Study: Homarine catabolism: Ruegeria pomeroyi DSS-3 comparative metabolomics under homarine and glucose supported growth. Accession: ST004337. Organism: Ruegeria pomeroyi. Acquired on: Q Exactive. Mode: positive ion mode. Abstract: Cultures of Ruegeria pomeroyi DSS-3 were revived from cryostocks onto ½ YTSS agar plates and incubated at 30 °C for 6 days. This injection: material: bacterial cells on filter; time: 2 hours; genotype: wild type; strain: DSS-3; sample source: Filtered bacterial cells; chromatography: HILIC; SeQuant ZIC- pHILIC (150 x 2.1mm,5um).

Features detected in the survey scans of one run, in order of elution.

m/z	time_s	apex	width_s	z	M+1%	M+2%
273.9603	1479	1.8e4	16	-	-	-
197.1036	1480	2.6e4	12	-	-	-
195.0877	1480	2.6e4	15	-	-	-
127.0745	1480	2.0e4	6	-	-	-
196.1189	1481	3.0e4	13	-	-	-
344.9554	1481	2.3e4	12	-	-	-
61.0510	1482	3.2e4	23	-	-	-
226.1801	1482	3.1e4	23	-	-	-
304.2480	1482	2.8e4	82	-	-	-
91.0544	1482	2.7e4	8	-	-	-
223.9867	1482	2.7e4	10	-	-	-
325.9603	1482	1.8e4	5	-	-	-
118.0352	1483	1.6e5	77	-	-	-
162.9291	1483	1.3e5	194	-	-	-
241.1546	1483	4.4e4	61	-	-	-
143.0303	1483	4.2e4	43	-	-	-
102.0135	1483	2.7e4	23	-	-	-
222.1125	1483	2.5e4	6	-	-	-
107.0859	1483	2.3e4	21	-	-	-
198.1853	1483	2.3e4	20	-	-	-
204.1238	1483	2.0e4	16	-	-	-
119.0898	1484	1.5e5	97	-	-	-
194.0847	1484	7.9e4	99	-	-	-
128.0194	1484	4.1e4	26	-	-	-
159.0077	1484	3.1e4	42	-	-	-
226.9364	1484	2.9e4	17	-	-	-
172.1161	1484	2.6e4	23	-	-	-
123.1171	1484	2.5e4	12	-	-	-
89.0796	1484	2.3e4	28	-	-	-
142.9481	1484	2.2e4	11	-	-	-
188.9416	1484	2.1e4	7	-	-	-
123.0919	1484	2.1e4	17	-	-	-
113.0794	1484	2.0e4	20	-	-	-
175.0390	1484	5.6e4	8	-	-	-
127.0480	1484	4.6e4	40	-	-	-
120.0558	1484	3.1e4	18	-	-	-
121.0762	1484	2.8e4	10	-	-	-
178.9031	1484	2.7e4	23	-	-	-
125.0962	1484	2.7e4	22	-	-	-
215.0189	1484	2.4e4	6	-	-	-
244.1909	1484	2.1e4	12	-	-	-
187.9448	1484	2.0e4	8	-	-	-
123.8346	1484	1.7e4	16	-	-	-
161.0502	1485	1.8e5	127	-	-	-
140.9972	1485	4.4e4	114	-	-	-
199.0061	1485	3.8e4	19	-	-	-
105.0743	1485	3.5e4	40	-	-	-
167.0471	1485	2.5e4	12	-	-	-
124.0378	1485	2.2e4	8	-	-	-
141.0769	1486	5.9e4	6	-	-	-
119.0360	1486	3.0e4	67	-	-	-
161.0921	1486	2.3e4	8	-	-	-
218.9841	1486	2.1e4	6	-	-	-
220.9196	1487	7.3e4	121	-	-	-
125.9864	1487	4.7e4	24	-	-	-
259.0084	1487	2.7e4	7	-	-	-
195.1235	1487	1.7e4	6	-	-	-
96.9578	1488	1.1e5	145	-	-	-
90.5264	1488	4.5e4	32	-	-	-
252.0455	1488	3.1e4	29	-	-	-
173.0008	1488	2.5e4	17	-	-	-
100.0591	1488	1.9e4	10	-	-	-
62.0438	1488	1.7e4	4	-	-	-
137.9838	1489	1.3e5	22	-	-	-
160.0623	1489	3.1e4	8	-	-	-
185.1274	1489	2.3e4	17	-	-	-
120.0238	1490	1.5e5	85	-	-	-
136.9499	1490	5.5e4	39	-	-	-
77.0393	1490	4.6e4	17	-	-	-
98.9952	1490	3.0e4	22	-	-	-
157.9794	1490	2.6e4	8	-	-	-
94.5459	1490	2.5e4	5	-	-	-
91.0422	1490	2.4e4	48	-	-	-
172.0969	1490	2.3e4	9	-	-	-
131.0816	1491	1.4e5	50	-	-	-
218.8955	1491	2.8e4	9	-	-	-
328.9777	1491	2.7e4	40	-	-	-
177.0720	1491	2.1e4	12	-	-	-
137.9839	1492	1.3e5	6	-	-	-
267.9765	1492	2.2e4	12	-	-	-
244.9346	1493	3.0e4	11	-	-	-
213.0985	1494	7.4e4	42	-	-	-
130.9330	1494	7.1e4	64	-	-	-
240.9982	1494	4.7e4	21	-	-	-
172.9584	1494	4.2e4	49	-	-	-
236.8973	1494	4.2e4	41	-	-	-
150.0267	1494	4.0e4	36	-	-	-
136.1122	1494	3.4e4	19	-	-	-
115.0757	1494	3.3e4	52	-	-	-
127.0753	1494	3.3e4	15	-	-	-
151.0714	1494	2.9e4	6	-	-	-
136.0456	1494	2.4e4	7	-	-	-
78.9563	1494	2.2e4	37	-	-	-
76.0650	1494	1.9e4	7	-	-	-
138.0342	1495	4.8e4	52	-	-	-
104.9083	1495	2.4e4	6	-	-	-
175.1190	1496	2.7e4	8	-	-	-
198.1488	1496	2.0e4	13	-	-	-
137.0502	1497	8.9e4	100	-	-	-
202.9218	1497	8.6e4	58	-	-	-
161.0591	1497	3.4e4	24	-	-	-
234.0769	1497	2.8e4	25	-	-	-
157.1225	1497	2.3e4	10	-	-	-
179.9967	1497	2.2e4	5	-	-	-
234.1338	1497	2.0e4	7	-	-	-
